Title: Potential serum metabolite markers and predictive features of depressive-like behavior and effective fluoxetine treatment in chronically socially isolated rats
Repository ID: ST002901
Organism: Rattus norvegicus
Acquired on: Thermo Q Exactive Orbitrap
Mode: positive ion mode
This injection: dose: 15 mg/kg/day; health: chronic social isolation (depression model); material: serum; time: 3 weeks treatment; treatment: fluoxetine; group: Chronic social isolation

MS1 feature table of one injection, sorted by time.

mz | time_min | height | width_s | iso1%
165.0909 | 5.51 | 2.6e4 | 17 | -
214.1183 | 5.51 | 2.5e4 | 17 | -
258.2060 | 5.51 | 2.5e4 | 23 | -
259.0589 | 5.51 | 2.4e4 | 13 | -
256.1092 | 5.51 | 2.0e4 | 13 | -
233.1256 | 5.51 | 2.0e4 | 17 | -
289.1389 | 5.51 | 2.0e4 | 27 | -
121.1010 | 5.51 | 2.0e4 | 30 | -
585.2696 | 5.57 | 5.1e5 | 17 | 34
170.1172 | 5.57 | 2.1e5 | 53 | -
482.4194 | 5.57 | 5.0e4 | 13 | -
215.1389 | 5.57 | 3.8e4 | 13 | -
448.3412 | 5.63 | 1.1e6 | 17 | 28
162.0547 | 5.63 | 9.7e5 | 20 | 9
456.4042 | 5.63 | 1.5e5 | 13 | 27
126.0218 | 5.63 | 1.3e5 | 17 | -
202.0530 | 5.63 | 1.2e5 | 20 | -
556.3290 | 5.63 | 9.3e4 | 23 | 43
182.0480 | 5.63 | 8.0e4 | 17 | -
263.0868 | 5.63 | 6.5e4 | 20 | -
222.1847 | 5.63 | 4.8e4 | 17 | -
184.0366 | 5.63 | 4.4e4 | 20 | -
240.1953 | 5.63 | 4.4e4 | 27 | -
604.2736 | 5.63 | 3.5e4 | 13 | -
454.3883 | 5.68 | 3.3e5 | 13 | 29
111.0915 | 5.68 | 1.3e5 | 23 | -
450.3585 | 5.68 | 1.1e5 | 20 | 31
263.9932 | 5.68 | 4.3e4 | 17 | -
250.0376 | 5.68 | 4.2e4 | 20 | -
573.3551 | 5.68 | 3.3e4 | 17 | -
280.0478 | 5.68 | 3.2e4 | 13 | -
226.1797 | 5.68 | 2.9e4 | 20 | -
410.3252 | 5.68 | 2.9e4 | 20 | -
191.1023 | 5.68 | 2.7e4 | 23 | -
233.1127 | 5.74 | 9.5e5 | 20 | 11
132.1017 | 5.74 | 9.0e5 | 47 | -
120.0806 | 5.74 | 5.3e5 | 10 | -
123.0914 | 5.74 | 4.3e5 | 17 | -
163.0862 | 5.74 | 3.3e5 | 13 | -
452.3724 | 5.74 | 3.1e5 | 13 | 34
177.1383 | 5.74 | 1.7e5 | 13 | -
146.0598 | 5.74 | 1.1e5 | 13 | -
446.3250 | 5.74 | 7.5e4 | 13 | -
152.1068 | 5.74 | 6.9e4 | 17 | -
442.3879 | 5.74 | 6.6e4 | 13 | -
207.1124 | 5.74 | 4.6e4 | 30 | -
139.1115 | 5.74 | 4.0e4 | 20 | -
462.2662 | 5.74 | 2.5e4 | 17 | -
175.0710 | 5.74 | 2.4e4 | 17 | -
210.0756 | 5.79 | 1.2e6 | 23 | 11
191.0770 | 5.79 | 1.2e6 | 17 | -
88.0391 | 5.79 | 6.5e5 | 47 | -
533.3243 | 5.79 | 5.5e5 | 20 | 30
208.0964 | 5.79 | 2.4e5 | 24 | 13
148.0713 | 5.79 | 1.4e5 | 13 | -
516.2979 | 5.79 | 1.3e5 | 17 | 29
162.0909 | 5.79 | 1.3e5 | 24 | -
480.2766 | 5.79 | 1.2e5 | 20 | 28
809.4439 | 5.79 | 7.8e4 | 13 | -
498.2869 | 5.79 | 7.6e4 | 20 | -
137.0456 | 5.79 | 5.5e4 | 13 | -
263.1018 | 5.79 | 5.1e4 | 20 | -
253.1537 | 5.79 | 4.4e4 | 17 | -
137.0959 | 5.79 | 4.3e4 | 17 | -
201.1675 | 5.79 | 3.5e4 | 33 | -
133.0758 | 5.79 | 2.6e4 | 33 | -
338.1652 | 5.85 | 1.4e6 | 20 | 5
414.3565 | 5.85 | 5.6e5 | 13 | 29
213.0589 | 5.85 | 4.7e5 | 17 | -
310.1275 | 5.85 | 3.7e5 | 20 | 20
350.1199 | 5.85 | 3.3e5 | 20 | 15
422.3253 | 5.85 | 2.9e5 | 17 | 31
412.3409 | 5.85 | 1.5e5 | 17 | -
144.0805 | 5.85 | 1.0e5 | 27 | -
337.1617 | 5.85 | 1.0e5 | 20 | -
131.0449 | 5.85 | 9.7e4 | 13 | -
292.1171 | 5.85 | 9.3e4 | 17 | -
85.0275 | 5.85 | 9.1e4 | 33 | -
82.0331 | 5.85 | 3.9e4 | 13 | -
264.1228 | 5.85 | 3.0e4 | 30 | -
132.0805 | 5.85 | 2.8e4 | 13 | -
80.0367 | 5.85 | 2.7e4 | 136 | -
218.1237 | 5.85 | 2.6e4 | 13 | -
127.0499 | 5.90 | 5.5e5 | 20 | 5
384.3098 | 5.90 | 9.1e4 | 17 | -
209.1280 | 5.90 | 4.4e4 | 17 | -
91.9500 | 5.90 | 2.9e4 | 23 | -
112.0755 | 5.90 | 2.7e4 | 73 | -
131.1622 | 5.90 | 2.6e4 | 93 | -
102.0660 | 5.96 | 1.3e6 | 37 | -
396.3098 | 5.96 | 9.5e5 | 14 | 22
386.3253 | 5.96 | 6.7e5 | 14 | 26
394.2941 | 5.96 | 4.5e5 | 14 | 24
531.3087 | 5.96 | 4.3e5 | 14 | 27
147.0914 | 5.96 | 3.0e5 | 14 | -
102.1275 | 5.96 | 2.9e5 | 70 | -
514.2820 | 5.96 | 2.6e5 | 14 | -
67.0417 | 5.96 | 2.1e5 | 27 | -
83.0808 | 5.96 | 5.2e4 | 24 | -
104.1067 | 6.02 | 1.6e6 | 24 | -
